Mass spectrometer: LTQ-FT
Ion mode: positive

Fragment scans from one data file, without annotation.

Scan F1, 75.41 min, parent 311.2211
293.2020:100 283.0852:1 275.2064:10 270.1495:1 265.2615:2 253.1237:6 251.1120:1 247.1015:1 239.0853:1 215.0799:1 211.1218:2 207.1988:1 197.0582:2 194.9665:1 183.0316:1 181.1517:2 155.0799:2

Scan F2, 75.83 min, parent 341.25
323.2435:100 313.2861:3 305.3238:2 299.2711:2 252.2540:1 251.2054:2 245.0865:2 231.1425:2 217.2365:2 211.1187:1 205.0310:1 198.9653:1 188.7780:1 187.1255:1 173.0262:1 147.0865:1 136.9598:1 135.0281:1

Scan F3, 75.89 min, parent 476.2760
459.1750:1 458.2097:100 415.3708:6 335.3846:47 261.1879:2 243.2564:1

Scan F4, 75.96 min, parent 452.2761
434.1809:8 311.3380:100

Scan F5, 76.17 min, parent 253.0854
243.7520:12 239.0878:9 238.2051:19 235.1688:100 234.0146:5 225.1265:27 217.2223:22 210.8748:6 197.0781:18 195.1345:10 193.0513:11 182.1173:10 170.9816:8 167.1770:5 160.9881:11 155.0654:7 152.1037:5 151.0369:99 135.1440:7 128.9193:12 123.0769:8 121.1422:9

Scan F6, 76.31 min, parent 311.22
302.3610:1 293.2016:100 289.7560:1 283.0298:4 275.2848:14 270.0047:2 253.2096:5 251.0046:2 247.2508:2 237.1652:1 233.0617:1 227.0811:3 225.1418:1 211.0283:2 209.2292:2 197.1821:3 180.9693:1 155.0886:2

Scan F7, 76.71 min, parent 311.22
293.2158:100 283.1065:4 275.2355:10 269.9652:2 269.2849:3 257.1769:1 253.1615:9 251.1782:1 247.0115:2 239.0157:2 225.1255:2 213.1272:2 211.1341:5 209.0693:2 197.2316:2 191.0148:1 182.8984:2 172.9966:2 155.0640:1 143.0761:1 129.0883:1

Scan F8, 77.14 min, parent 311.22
293.2191:100 287.9648:1 283.2714:2 275.1409:10 269.1111:2 267.2925:2 266.3031:2 265.1546:5 257.2172:1 253.1520:7 251.0555:3 247.1473:4 235.0640:2 228.9049:1 227.2271:2 213.0890:1 211.1449:4 194.9309:2 169.1218:2 155.0600:2 143.0978:1 139.0846:1

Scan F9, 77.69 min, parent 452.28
434.2284:100 391.2414:5 311.3080:38 280.2949:1

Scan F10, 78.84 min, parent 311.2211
293.2028:100 283.1583:6 275.1968:22 269.0908:2 266.3198:2 265.2686:4 257.2337:2 255.2769:2 253.1140:8 251.1898:6 235.1349:2 233.0519:2 227.2133:2 213.0853:1 211.2229:2 193.1713:2 187.2040:2 182.9690:2 181.0682:2 173.0978:1 155.0544:2 143.0372:4

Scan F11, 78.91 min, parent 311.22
293.2182:100 283.1825:3 275.1975:14 265.2009:2 253.1752:9 251.1795:3 239.0587:3 237.1896:1 235.2256:2 227.1039:2 225.1997:5 213.0092:3 211.1452:4 208.9851:1 197.0542:4 195.2234:1 169.1039:1

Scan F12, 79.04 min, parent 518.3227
500.4100:100 183.9749:76

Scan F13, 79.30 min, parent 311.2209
293.2040:100 283.2232:4 275.2681:14 269.2699:3 267.2307:2 265.1810:2 253.1612:6 251.2150:2 239.1099:3 225.1431:1 213.1762:2 211.0953:2 209.1927:2 197.2230:2 195.0106:3 192.9575:2 181.1404:2 177.0948:2 171.0102:1 152.8465:2 150.8776:2 143.0214:2

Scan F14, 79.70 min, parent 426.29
409.9901:2 409.0903:5 408.2675:100 407.2152:8 396.4107:1 395.2606:4 390.3295:7 382.4454:6 380.2827:3 367.3361:3 366.3958:2 363.4156:2 355.4333:5 332.3007:5 331.2474:2 327.9313:2 326.0725:7 308.2287:2 278.9638:3 263.2910:8 182.0617:3 133.1343:1

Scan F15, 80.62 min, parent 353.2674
335.2512:60 317.2514:4 311.8308:3 283.0827:3 281.0717:2 279.1757:9 265.1776:4 263.0319:2 261.2812:100 245.1722:3 243.2503:22 222.9810:3 215.1335:2 213.1537:2 187.1161:2 182.9866:2 177.2267:2 173.1605:2 163.0967:2 149.1393:4 139.0607:3 137.1520:2

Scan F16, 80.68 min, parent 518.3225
500.4023:100 377.3723:2 184.0143:17

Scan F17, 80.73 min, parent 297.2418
279.2304:100 261.2139:6 257.0755:1 255.2299:4 251.2071:3 243.2507:4 239.1529:8 237.2443:2 235.1207:1 225.2313:2 221.1340:2 219.0641:1 201.1191:1 197.1079:4 183.0503:2 122.8406:2 108.9122:1

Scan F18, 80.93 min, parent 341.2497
323.9360:1 323.2407:100 305.2269:2 247.2998:5 245.1450:2 231.1403:2 217.1284:1 187.0123:2 175.1229:2 161.0033:1 149.0604:1 135.0411:2

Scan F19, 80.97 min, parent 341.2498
323.2412:100 247.2818:5 231.0384:1 216.9646:2 203.1392:1 175.0245:1 161.0056:2 156.9799:1 149.0219:1 147.0091:1 134.9796:1

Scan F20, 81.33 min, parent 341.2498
323.2301:100 313.2944:2 305.2239:3 299.3555:1 247.2516:4 245.2840:1 231.1251:2 217.0240:2 203.1302:1 175.0550:1 160.8961:2 146.9752:2 135.0552:2 121.0687:1 109.0406:1

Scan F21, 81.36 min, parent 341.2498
323.2373:100 305.2000:3 259.2894:1 247.1670:5 231.2122:1 217.1552:2 189.0968:1 173.0969:2 164.9362:1 161.1550:1 159.0141:1 146.9200:1 135.0410:3 120.8913:2 108.9884:1

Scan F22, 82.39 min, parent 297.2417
281.1818:1 279.2324:100 261.0694:5 253.1608:2 251.2104:3 243.2047:2 239.1953:9 237.1259:3 227.1314:2 221.1495:3 211.0962:4 197.0654:5 195.1965:1 183.0272:2 138.9919:1 130.8513:2 128.8832:1

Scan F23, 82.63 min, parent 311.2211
294.2350:2 293.2178:100 283.1992:4 275.2446:8 270.0142:2 267.2365:1 265.2910:3 253.2038:5 251.2504:2 249.1590:1 239.2948:4 237.1882:3 235.2629:1 225.1432:3 223.1101:2 219.2076:2 211.0803:2 197.0319:2 195.1083:2 181.0596:1 167.0218:1 134.9191:1

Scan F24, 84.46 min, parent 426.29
411.4665:9 410.0937:2 409.2003:4 408.2704:100 394.7887:2 390.3304:4 380.4113:3 368.1042:2 367.2002:5 365.3858:2 364.3340:4 358.7198:2 349.4018:2 343.1511:4 339.6955:9 332.0128:5 294.3169:3 291.0940:4 290.2150:2 258.7202:4 173.9876:4 173.0594:2

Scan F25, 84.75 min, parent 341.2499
323.2352:100 305.3563:2 299.3054:3 259.1171:1 247.1733:7 245.3039:1 231.0839:5 217.1306:2 211.1170:2 183.1623:1 174.9956:1 163.1916:1 161.1194:1 159.0327:1 142.9234:1 135.0956:3 120.9501:1 107.0668:1

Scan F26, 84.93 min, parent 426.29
411.4077:8 410.1838:4 409.2733:7 408.2871:100 407.3609:6 403.6820:3 390.2836:2 388.8448:2 377.1964:3 368.1140:3 354.1923:6 339.3572:5 334.1261:3 332.3450:3 328.3994:2 302.1878:2 293.1955:2 283.1990:2 281.2726:2 248.2177:2 245.2430:2 217.1697:2

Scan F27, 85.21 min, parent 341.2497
323.2385:100 305.3134:4 299.2627:2 295.0776:2 283.3541:2 247.1211:9 245.1706:1 231.0935:7 223.2079:1 217.1911:2 215.1704:1 187.1382:2 175.1344:2 173.0775:2 168.9567:1 165.1794:1 161.1044:2 149.0609:2 143.0496:1 135.0715:4 120.9218:2 109.0174:2

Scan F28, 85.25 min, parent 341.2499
323.2320:100 313.3853:2 305.3430:2 299.1955:2 259.1083:1 247.2646:7 245.1444:2 231.0600:4 210.9323:2 205.2440:1 187.0814:2 173.0945:1 169.0159:1 143.0590:2 134.9462:3 121.0884:3

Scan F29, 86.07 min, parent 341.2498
323.8876:1 323.2469:100 305.2242:3 298.8522:1 259.2290:1 247.2863:8 245.1925:3 223.2238:1 187.1180:1 182.9374:2 173.0203:1 156.9944:1 149.1219:2 146.9366:1 135.0689:2 123.1006:1 120.9441:2

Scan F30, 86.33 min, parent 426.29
411.2790:5 409.4152:12 408.2852:100 402.9117:5 395.2278:13 391.3921:5 390.7771:15 382.3164:5 366.8641:4 365.8879:14 357.0049:9 337.3472:12 332.3161:8 329.1132:6 322.1811:7 301.2917:10 296.2393:9 273.1826:5 255.1350:4 247.2447:5 239.1005:10 224.1280:8
